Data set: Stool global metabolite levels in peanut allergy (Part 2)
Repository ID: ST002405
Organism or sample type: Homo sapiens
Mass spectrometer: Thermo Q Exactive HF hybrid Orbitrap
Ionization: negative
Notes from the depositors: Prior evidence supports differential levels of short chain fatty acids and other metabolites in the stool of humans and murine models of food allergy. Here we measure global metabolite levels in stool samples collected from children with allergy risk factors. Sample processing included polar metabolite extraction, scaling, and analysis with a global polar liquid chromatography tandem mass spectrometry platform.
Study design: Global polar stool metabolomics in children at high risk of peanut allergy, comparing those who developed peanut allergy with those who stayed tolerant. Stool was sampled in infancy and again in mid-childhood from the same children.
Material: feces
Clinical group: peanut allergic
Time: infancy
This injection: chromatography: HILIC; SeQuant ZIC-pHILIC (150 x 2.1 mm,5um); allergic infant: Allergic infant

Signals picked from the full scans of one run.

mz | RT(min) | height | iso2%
378.1563 | 5.51 | 5.9e4 | -
207.0507 | 5.54 | 4.1e5 | -
251.1036 | 5.54 | 3.3e5 | -
225.0286 | 5.54 | 2.5e5 | -
166.0539 | 5.54 | 1.5e5 | -
333.0980 | 5.54 | 1.3e5 | -
164.0713 | 5.54 | 1.1e5 | -
226.0720 | 5.54 | 1.1e5 | -
109.0398 | 5.54 | 1.1e5 | -
369.1783 | 5.54 | 7.5e4 | -
318.1095 | 5.54 | 7.3e4 | -
291.0721 | 5.54 | 7.3e4 | -
153.0664 | 5.54 | 7.3e4 | -
358.1049 | 5.54 | 6.5e4 | -
357.1864 | 5.54 | 6.2e4 | -
367.2129 | 5.54 | 5.9e4 | -
190.0505 | 5.57 | 2.0e5 | -
648.2889 | 5.57 | 1.3e5 | -
116.0708 | 5.57 | 9.0e4 | -
301.1655 | 5.57 | 7.3e4 | -
161.0087 | 5.57 | 7.0e4 | -
151.5553 | 5.57 | 6.6e4 | -
549.2042 | 5.57 | 5.9e4 | -
87.0583 | 5.59 | 2.8e5 | -
179.0375 | 5.59 | 1.1e5 | -
141.0187 | 5.59 | 6.5e4 | -
189.0765 | 5.59 | 6.4e4 | -
355.1986 | 5.59 | 6.1e4 | -
173.0927 | 5.62 | 2.1e5 | -
259.0760 | 5.62 | 1.8e5 | -
245.0600 | 5.62 | 1.4e5 | -
122.0479 | 5.62 | 1.2e5 | -
114.9354 | 5.62 | 1.1e5 | -
178.0889 | 5.62 | 8.9e4 | -
194.0818 | 5.62 | 7.9e4 | -
493.1309 | 5.62 | 7.5e4 | -
100.0389 | 5.62 | 6.8e4 | -
146.0815 | 5.62 | 6.7e4 | -
98.0237 | 5.62 | 6.6e4 | -
85.0285 | 5.62 | 6.1e4 | -
174.0766 | 5.65 | 3.4e5 | -
226.0848 | 5.65 | 2.3e5 | -
173.0451 | 5.65 | 2.2e5 | -
259.0394 | 5.65 | 1.4e5 | -
101.0231 | 5.65 | 1.4e5 | -
239.1035 | 5.65 | 9.9e4 | -
258.1548 | 5.65 | 9.1e4 | -
115.0447 | 5.65 | 8.1e4 | -
376.1443 | 5.65 | 6.9e4 | -
173.0814 | 5.65 | 6.6e4 | -
338.1833 | 5.65 | 6.4e4 | -
381.1922 | 5.65 | 6.3e4 | -
199.0759 | 5.65 | 6.2e4 | -
172.0610 | 5.65 | 6.0e4 | -
235.1702 | 5.65 | 6.0e4 | -
136.9908 | 5.65 | 5.8e4 | -
204.0663 | 5.67 | 3.9e5 | -
100.9847 | 5.67 | 2.3e5 | -
393.1878 | 5.67 | 1.3e5 | -
147.0973 | 5.67 | 1.3e5 | -
88.0393 | 5.67 | 8.5e4 | -
125.0235 | 5.67 | 7.5e4 | -
381.6719 | 5.67 | 6.9e4 | -
123.9013 | 5.67 | 6.6e4 | -
240.0989 | 5.67 | 6.5e4 | -
175.0606 | 5.67 | 6.4e4 | -
368.1940 | 5.67 | 5.7e4 | -
117.0549 | 5.70 | 1.3e5 | -
209.0817 | 5.70 | 1.1e5 | -
169.0980 | 5.70 | 9.4e4 | -
185.0816 | 5.70 | 9.3e4 | -
289.0931 | 5.70 | 7.1e4 | -
177.5873 | 5.72 | 4.0e5 | -
432.0818 | 5.72 | 4.0e5 | -
247.0700 | 5.72 | 2.5e5 | -
486.2457 | 5.72 | 2.4e5 | -
255.2330 | 5.72 | 2.1e5 | -
112.9871 | 5.72 | 1.3e5 | -
213.0765 | 5.72 | 1.3e5 | -
93.0337 | 5.72 | 1.3e5 | -
147.0339 | 5.72 | 1.3e5 | -
274.0934 | 5.72 | 1.3e5 | -
340.0966 | 5.72 | 1.2e5 | -
115.0756 | 5.72 | 1.1e5 | -
249.0877 | 5.72 | 9.3e4 | -
431.0502 | 5.72 | 7.3e4 | -
188.0350 | 5.72 | 7.2e4 | -
91.0388 | 5.72 | 7.1e4 | -
160.0326 | 5.72 | 6.8e4 | -
197.0450 | 5.72 | 6.3e4 | -
216.5241 | 5.72 | 6.3e4 | -
473.1660 | 5.72 | 5.7e4 | -
225.1475 | 5.75 | 3.7e5 | -
255.0889 | 5.75 | 3.5e5 | -
309.0706 | 5.75 | 2.2e5 | -
115.0392 | 5.75 | 1.9e5 | -
181.0978 | 5.75 | 1.8e5 | -
222.0440 | 5.75 | 1.4e5 | -
283.2652 | 5.75 | 1.2e5 | -
101.0599 | 5.75 | 1.2e5 | -
333.1205 | 5.75 | 1.1e5 | -
185.0450 | 5.75 | 9.6e4 | -
359.1140 | 5.75 | 9.4e4 | -
421.1157 | 5.75 | 9.1e4 | -
171.0293 | 5.75 | 8.9e4 | -
538.1103 | 5.75 | 8.1e4 | -
229.0349 | 5.75 | 8.1e4 | -
424.1811 | 5.75 | 7.2e4 | -
236.0562 | 5.75 | 7.1e4 | -
172.0365 | 5.75 | 7.0e4 | -
112.0161 | 5.75 | 6.8e4 | -
90.9702 | 5.75 | 6.5e4 | -
210.0271 | 5.75 | 6.1e4 | -
80.0106 | 5.75 | 6.0e4 | -
112.0392 | 5.75 | 6.0e4 | -
194.0926 | 5.75 | 5.8e4 | -
375.1410 | 5.78 | 3.9e5 | -
130.0866 | 5.78 | 3.8e5 | -
144.9749 | 5.78 | 1.9e5 | -
222.0769 | 5.78 | 1.6e5 | -
214.0717 | 5.78 | 1.5e5 | -
121.0288 | 5.78 | 1.2e5 | -
285.0554 | 5.78 | 8.5e4 | -
526.2519 | 5.78 | 8.4e4 | -
117.0185 | 5.78 | 7.9e4 | -
341.1833 | 5.78 | 7.8e4 | -
230.5825 | 5.78 | 6.9e4 | -
228.1070 | 5.78 | 6.0e4 | -
320.1350 | 5.78 | 5.7e4 | -
252.0514 | 5.78 | 5.7e4 | -
151.0120 | 5.78 | 5.6e4 | -
164.9858 | 5.80 | 4.0e5 | -
225.0267 | 5.80 | 4.0e5 | -
219.0807 | 5.80 | 2.9e5 | -
343.0855 | 5.80 | 2.9e5 | -
126.9964 | 5.80 | 2.0e5 | -
111.0406 | 5.80 | 2.0e5 | -
263.1331 | 5.80 | 2.0e5 | -
187.0664 | 5.80 | 2.0e5 | -
257.0779 | 5.80 | 1.9e5 | -
278.1226 | 5.80 | 1.6e5 | -
341.0740 | 5.80 | 1.6e5 | -
314.1721 | 5.80 | 1.6e5 | -
106.0400 | 5.80 | 1.5e5 | -
451.1838 | 5.80 | 1.5e5 | -
147.0330 | 5.80 | 1.4e5 | -
268.0638 | 5.80 | 9.6e4 | -
68.9967 | 5.80 | 7.5e4 | -
143.0343 | 5.80 | 7.1e4 | -
260.0779 | 5.80 | 6.9e4 | -
225.0041 | 5.80 | 6.3e4 | -
299.1146 | 5.80 | 5.9e4 | -
371.1936 | 5.80 | 5.7e4 | -
205.0351 | 5.83 | 3.8e5 | -
539.1062 | 5.83 | 3.7e5 | -
300.0991 | 5.83 | 3.0e5 | -
233.1657 | 5.83 | 3.0e5 | -
188.0923 | 5.83 | 2.7e5 | -
188.1118 | 5.83 | 2.6e5 | -
311.0772 | 5.83 | 2.5e5 | -
358.1986 | 5.83 | 2.2e5 | -
284.1614 | 5.83 | 2.1e5 | -
125.0350 | 5.83 | 2.0e5 | -
481.0837 | 5.83 | 1.9e5 | -
157.1228 | 5.83 | 1.6e5 | -
363.1774 | 5.83 | 1.3e5 | -
162.0483 | 5.83 | 1.0e5 | -
96.9687 | 5.83 | 1.0e5 | -
274.1195 | 5.83 | 9.3e4 | -
181.9947 | 5.83 | 8.6e4 | -
117.0182 | 5.83 | 8.0e4 | -
129.0186 | 5.83 | 8.0e4 | -
223.0459 | 5.83 | 8.0e4 | -
447.0813 | 5.83 | 7.3e4 | -
169.5371 | 5.83 | 7.2e4 | -
340.0829 | 5.83 | 7.0e4 | -
536.1789 | 5.83 | 6.4e4 | -
289.1597 | 5.83 | 6.2e4 | -
425.0936 | 5.83 | 6.1e4 | -
154.0221 | 5.83 | 6.0e4 | -
129.0550 | 5.83 | 5.9e4 | -
261.0622 | 5.83 | 5.8e4 | -
110.9978 | 5.86 | 2.8e5 | -
267.1462 | 5.86 | 2.8e5 | -
152.0346 | 5.86 | 2.0e5 | -
491.1522 | 5.86 | 1.8e5 | -
178.5951 | 5.86 | 1.5e5 | -
93.0333 | 5.86 | 1.1e5 | -
328.0520 | 5.86 | 9.4e4 | -
121.0282 | 5.86 | 9.1e4 | -
276.0996 | 5.86 | 8.0e4 | -
254.0704 | 5.86 | 7.2e4 | -
103.0200 | 5.86 | 6.7e4 | -
245.0664 | 5.86 | 6.6e4 | -
251.1124 | 5.86 | 6.4e4 | -
168.0661 | 5.86 | 5.8e4 | -
267.6575 | 5.86 | 5.7e4 | -
208.5772 | 5.89 | 2.1e5 | -
194.5432 | 5.89 | 7.0e4 | -
104.0422 | 5.89 | 6.3e4 | -
165.0123 | 5.92 | 2.3e5 | -
111.0398 | 5.92 | 2.2e5 | -
112.9867 | 5.92 | 1.2e5 | -
264.0365 | 5.92 | 1.1e5 | -
141.0550 | 5.92 | 1.1e5 | -
266.0831 | 5.92 | 9.9e4 | -
359.1936 | 5.92 | 9.7e4 | -
151.0506 | 5.92 | 9.2e4 | -
173.0086 | 5.92 | 8.2e4 | -
231.0873 | 5.92 | 6.4e4 | -
223.0847 | 5.92 | 6.0e4 | -
318.1670 | 5.94 | 4.0e5 | -
227.1035 | 5.94 | 3.6e5 | -
101.0235 | 5.94 | 2.5e5 | -
278.1147 | 5.94 | 2.4e5 | -
152.0348 | 5.94 | 2.0e5 | -
287.0383 | 5.94 | 1.7e5 | -
130.0499 | 5.94 | 1.3e5 | -
264.0912 | 5.94 | 1.2e5 | -
274.1203 | 5.94 | 1.0e5 | -
417.1587 | 5.94 | 9.6e4 | -
587.1467 | 5.94 | 8.9e4 | -
528.1933 | 5.94 | 8.3e4 | -
112.0395 | 5.94 | 8.1e4 | -
276.0982 | 5.94 | 7.5e4 | -
117.0548 | 5.94 | 7.4e4 | -
291.0527 | 5.94 | 7.4e4 | -
266.1373 | 5.94 | 7.1e4 | -
343.1299 | 5.94 | 7.0e4 | -
214.0176 | 5.94 | 6.6e4 | -
599.2938 | 5.94 | 6.3e4 | -
103.0577 | 5.94 | 5.9e4 | -
186.0768 | 5.97 | 4.2e5 | -
100.9847 | 5.97 | 2.3e5 | -
163.0395 | 5.97 | 1.8e5 | -
115.0448 | 5.97 | 1.5e5 | -
225.0283 | 5.97 | 1.1e5 | -
183.0658 | 5.97 | 1.1e5 | -
201.0877 | 5.97 | 1.0e5 | -
110.9985 | 5.97 | 9.6e4 | -
226.0845 | 5.97 | 8.8e4 | -
131.0342 | 5.97 | 8.7e4 | -
142.0502 | 5.97 | 8.4e4 | -
144.0660 | 5.97 | 7.0e4 | -
214.1275 | 5.97 | 7.0e4 | -
577.1408 | 5.97 | 6.6e4 | -
134.0463 | 5.97 | 6.2e4 | -
492.1553 | 5.97 | 6.1e4 | -
114.0551 | 6.00 | 3.0e5 | -
143.1072 | 6.00 | 1.3e5 | -
113.0234 | 6.00 | 1.1e5 | -
197.1179 | 6.00 | 6.1e4 | -
171.0770 | 6.00 | 5.6e4 | -
184.0611 | 6.03 | 3.2e5 | -
194.0415 | 6.03 | 2.3e5 | -
269.1255 | 6.03 | 2.2e5 | -
151.0507 | 6.03 | 1.6e5 | -
259.1495 | 6.03 | 1.0e5 | -
131.0706 | 6.03 | 9.4e4 | -
263.0778 | 6.03 | 8.4e4 | -
217.0610 | 6.03 | 7.7e4 | -
206.0488 | 6.03 | 6.6e4 | -
211.0166 | 6.03 | 5.8e4 | -
218.1222 | 6.06 | 4.2e5 | -
249.0916 | 6.06 | 3.4e5 | -
422.1756 | 6.06 | 2.0e5 | -
344.1283 | 6.06 | 1.2e5 | -
114.9354 | 6.06 | 8.6e4 | -
132.0116 | 6.06 | 6.7e4 | -
389.0913 | 6.06 | 6.6e4 | -
272.0784 | 6.06 | 6.5e4 | -
100.0391 | 6.06 | 5.6e4 | -
166.0538 | 6.08 | 2.2e5 | -
484.1674 | 6.08 | 1.0e5 | -
157.0138 | 6.08 | 8.1e4 | -
178.0504 | 6.08 | 8.1e4 | -
216.0872 | 6.08 | 6.5e4 | -
217.1762 | 6.08 | 6.4e4 | -
207.0768 | 6.08 | 6.3e4 | -
293.1243 | 6.08 | 6.1e4 | -
92.0206 | 6.08 | 5.6e4 | -
179.0379 | 6.10 | 2.2e5 | -
260.1043 | 6.10 | 2.0e5 | -
202.1080 | 6.10 | 1.6e5 | -
131.0343 | 6.10 | 1.2e5 | -
151.9841 | 6.10 | 8.4e4 | -
275.0885 | 6.10 | 6.6e4 | -
347.1136 | 6.10 | 5.7e4 | -
288.1566 | 6.12 | 4.0e5 | -
87.0077 | 6.12 | 3.0e5 | -
233.0664 | 6.12 | 2.9e5 | -
158.0817 | 6.12 | 2.8e5 | -
200.0561 | 6.12 | 2.0e5 | -
83.0491 | 6.12 | 1.8e5 | -
255.0987 | 6.12 | 1.3e5 | -
230.5902 | 6.12 | 1.3e5 | -
257.0666 | 6.12 | 1.1e5 | -
160.0610 | 6.12 | 1.1e5 | -
113.0236 | 6.12 | 1.0e5 | -
236.0928 | 6.12 | 9.5e4 | -
222.1246 | 6.12 | 9.4e4 | -
199.0609 | 6.12 | 9.2e4 | -
122.0240 | 6.12 | 7.4e4 | -
91.0392 | 6.12 | 6.3e4 | -
371.1572 | 6.12 | 5.7e4 | -
313.1518 | 6.12 | 5.6e4 | -
73.0395 | 6.15 | 4.2e5 | -
145.0137 | 6.15 | 2.6e5 | -
100.9846 | 6.15 | 2.1e5 | -
177.0223 | 6.15 | 1.6e5 | -
311.1136 | 6.15 | 9.5e4 | -
185.6027 | 6.15 | 8.0e4 | -
134.0466 | 6.15 | 7.4e4 | -
115.0757 | 6.15 | 6.8e4 | -
110.9748 | 6.15 | 5.6e4 | -
341.1465 | 6.18 | 2.2e5 | -
145.0500 | 6.18 | 1.9e5 | -
142.0503 | 6.18 | 1.8e5 | -
345.1780 | 6.18 | 1.7e5 | -
101.0234 | 6.18 | 1.1e5 | -
116.0709 | 6.18 | 9.3e4 | -
373.1730 | 6.18 | 7.5e4 | -
96.9689 | 6.18 | 6.9e4 | -
132.0118 | 6.18 | 6.8e4 | -
250.0757 | 6.18 | 6.7e4 | -
121.0287 | 6.20 | 1.1e5 | -
373.1615 | 6.20 | 1.0e5 | -
243.0512 | 6.20 | 8.7e4 | -
243.0984 | 6.20 | 6.9e4 | -
101.0599 | 6.20 | 6.4e4 | -
326.1244 | 6.22 | 2.3e5 | -
217.0351 | 6.22 | 2.1e5 | -
151.0509 | 6.22 | 1.7e5 | -
215.0671 | 6.22 | 1.2e5 | -
144.0295 | 6.22 | 1.2e5 | -
131.0343 | 6.22 | 1.0e5 | -
135.0446 | 6.22 | 6.3e4 | -
217.1778 | 6.22 | 6.2e4 | -
272.0773 | 6.22 | 6.0e4 | -
245.0779 | 6.22 | 5.9e4 | -
160.0069 | 6.24 | 3.5e5 | -
198.0880 | 6.24 | 6.1e4 | -
289.1599 | 6.24 | 5.7e4 | -
221.0664 | 6.27 | 4.2e5 | -
113.0348 | 6.27 | 1.4e5 | -
73.0180 | 6.27 | 1.2e5 | -
124.0061 | 6.27 | 9.5e4 | -
219.0508 | 6.27 | 9.4e4 | -
173.0451 | 6.27 | 9.0e4 | -
205.0648 | 6.27 | 8.6e4 | -
131.0708 | 6.27 | 7.4e4 | -
113.0236 | 6.27 | 7.1e4 | -
371.2663 | 6.27 | 6.8e4 | -
401.1088 | 6.27 | 6.2e4 | -
101.0236 | 6.29 | 1.3e5 | -
195.0328 | 6.29 | 1.1e5 | -
218.1609 | 6.29 | 9.4e4 | -
114.9353 | 6.29 | 7.4e4 | -
72.8807 | 6.29 | 7.4e4 | -
73.0346 | 6.29 | 7.2e4 | -
73.0058 | 6.29 | 6.1e4 | -
95.9793 | 6.29 | 6.0e4 | -
223.0817 | 6.29 | 5.8e4 | -
144.0298 | 6.32 | 1.7e5 | -
178.0432 | 6.32 | 1.4e5 | -
143.1073 | 6.32 | 1.0e5 | -
241.0716 | 6.32 | 9.5e4 | -
90.9705 | 6.32 | 8.3e4 | -
444.1988 | 6.32 | 7.0e4 | -
340.1416 | 6.32 | 6.4e4 | -
117.0185 | 6.32 | 6.0e4 | -
185.5741 | 6.34 | 2.7e5 | -
221.0927 | 6.34 | 2.0e5 | -
290.1146 | 6.34 | 2.0e5 | -
315.1675 | 6.34 | 1.5e5 | -
134.0465 | 6.34 | 1.4e5 | -
124.0067 | 6.34 | 9.7e4 | -
436.2305 | 6.34 | 7.8e4 | -
122.0239 | 6.34 | 6.5e4 | -
131.0343 | 6.34 | 5.8e4 | -
157.0865 | 6.36 | 3.4e5 | -
163.0607 | 6.36 | 3.1e5 | -
274.9868 | 6.36 | 3.0e5 | -
315.1450 | 6.36 | 2.5e5 | -
228.0335 | 6.36 | 2.3e5 | -
202.1082 | 6.36 | 1.8e5 | -
281.0990 | 6.36 | 1.7e5 | -
142.0504 | 6.36 | 1.6e5 | -
372.1563 | 6.36 | 1.4e5 | -
372.2140 | 6.36 | 1.2e5 | -
350.1469 | 6.36 | 8.4e4 | -
437.2136 | 6.36 | 8.3e4 | -
121.0288 | 6.36 | 8.0e4 | -
354.1784 | 6.36 | 7.8e4 | -
393.1878 | 6.36 | 7.3e4 | -
110.9574 | 6.36 | 6.9e4 | -
115.0392 | 6.36 | 6.4e4 | -
319.1295 | 6.36 | 6.2e4 | -
251.1036 | 6.38 | 1.8e5 | -
189.0594 | 6.38 | 1.6e5 | -
